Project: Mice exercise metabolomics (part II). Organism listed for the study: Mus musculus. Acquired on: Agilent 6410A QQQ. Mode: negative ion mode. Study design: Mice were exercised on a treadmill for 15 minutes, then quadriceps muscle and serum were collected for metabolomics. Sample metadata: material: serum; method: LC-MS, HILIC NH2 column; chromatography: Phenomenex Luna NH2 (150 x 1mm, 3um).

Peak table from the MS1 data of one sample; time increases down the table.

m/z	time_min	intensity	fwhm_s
310.902	0.16	7.1e2	5
199.170	0.23	9.5e2	16
435.089	0.26	7.2e2	4
275.108	0.26	6.7e2	22
280.986	0.28	7.1e2	18
136.938	0.31	9.7e2	46
233.002	0.33	8.3e2	9
356.999	0.33	6.8e2	13
327.020	0.35	7.0e2	26
177.043	0.38	1.0e3	29
272.885	0.45	8.6e2	22
257.926	0.46	8.9e2	22
271.160	0.46	6.9e2	7
339.035	0.48	1.4e3	39
227.206	0.48	1.1e3	10
316.066	0.48	6.7e2	13
330.086	0.50	6.9e2	13
209.069	0.51	1.1e3	85
330.976	0.51	8.0e2	15
235.181	0.53	9.3e2	8
250.041	0.53	7.0e2	35
326.035	0.55	6.7e2	9
356.999	0.60	7.7e2	9
121.030	0.61	9.9e2	17
280.983	0.61	7.5e2	13
274.054	0.66	1.3e3	26
314.905	0.68	8.7e2	70
271.156	0.68	8.0e2	15
160.841	0.70	8.1e2	21
214.914	0.70	7.5e2	14
121.033	0.73	8.7e2	28
185.155	0.73	7.1e2	24
259.920	0.76	6.8e2	19
208.073	0.78	1.9e3	74
272.884	0.78	9.0e2	67
265.151	0.80	7.4e2	10
177.042	0.81	1.0e3	16
365.031	0.83	7.0e2	14
286.104	0.83	6.9e2	32
311.911	0.86	7.0e2	74
248.045	0.90	2.1e3	64
332.918	0.90	9.9e2	45
162.841	0.91	1.0e3	42
241.218	0.93	9.5e2	54
190.020	0.93	8.0e2	8
287.911	0.95	1.0e3	6
331.099	0.95	6.6e2	8
330.976	0.96	8.0e2	14
230.988	0.98	1.0e3	37
225.081	1.00	7.6e2	29
234.004	1.01	8.5e2	45
233.001	1.03	7.5e2	13
284.269	1.05	7.5e2	19
287.915	1.06	7.9e2	11
144.069	1.06	6.6e2	22
265.150	1.08	8.2e2	18
280.986	1.10	8.3e2	34
257.925	1.11	7.9e2	18
177.045	1.11	7.2e2	7
121.031	1.13	9.7e2	52
332.916	1.13	7.2e2	26
329.090	1.15	8.3e2	7
173.957	1.15	6.9e2	12
233.927	1.16	1.3e3	33
235.183	1.16	1.0e3	49
380.977	1.18	6.8e2	19
330.920	1.20	1.4e3	18
327.022	1.20	7.8e2	4
214.917	1.20	7.0e2	51
326.032	1.21	9.2e2	25
233.925	1.23	1.1e3	29
177.041	1.23	1.0e3	16
129.094	1.25	1.3e3	68
211.932	1.25	7.2e2	34
250.979	1.25	7.0e2	19
227.203	1.26	1.5e3	49
250.039	1.26	6.6e2	8
326.027	1.28	7.1e2	10
330.975	1.30	8.4e2	21
288.068	1.30	6.9e2	25
594.965	1.33	7.6e2	68
341.037	1.33	6.8e2	40
388.823	1.33	6.6e2	7
316.065	1.35	9.4e2	47
365.035	1.36	7.1e2	12
256.237	1.38	1.4e3	31
180.994	1.38	8.7e2	10
195.036	1.40	9.6e2	30
196.905	1.40	7.1e2	35
173.960	1.41	8.6e2	16
280.982	1.41	8.4e2	18
92.928	1.41	7.5e2	10
644.955	1.41	6.8e2	14
257.927	1.43	8.3e2	26
806.995	1.43	7.2e2	19
263.059	1.45	1.3e3	6
271.158	1.45	9.8e2	21
855.979	1.46	8.0e2	52
241.218	1.48	9.3e2	9
287.916	1.48	7.2e2	10
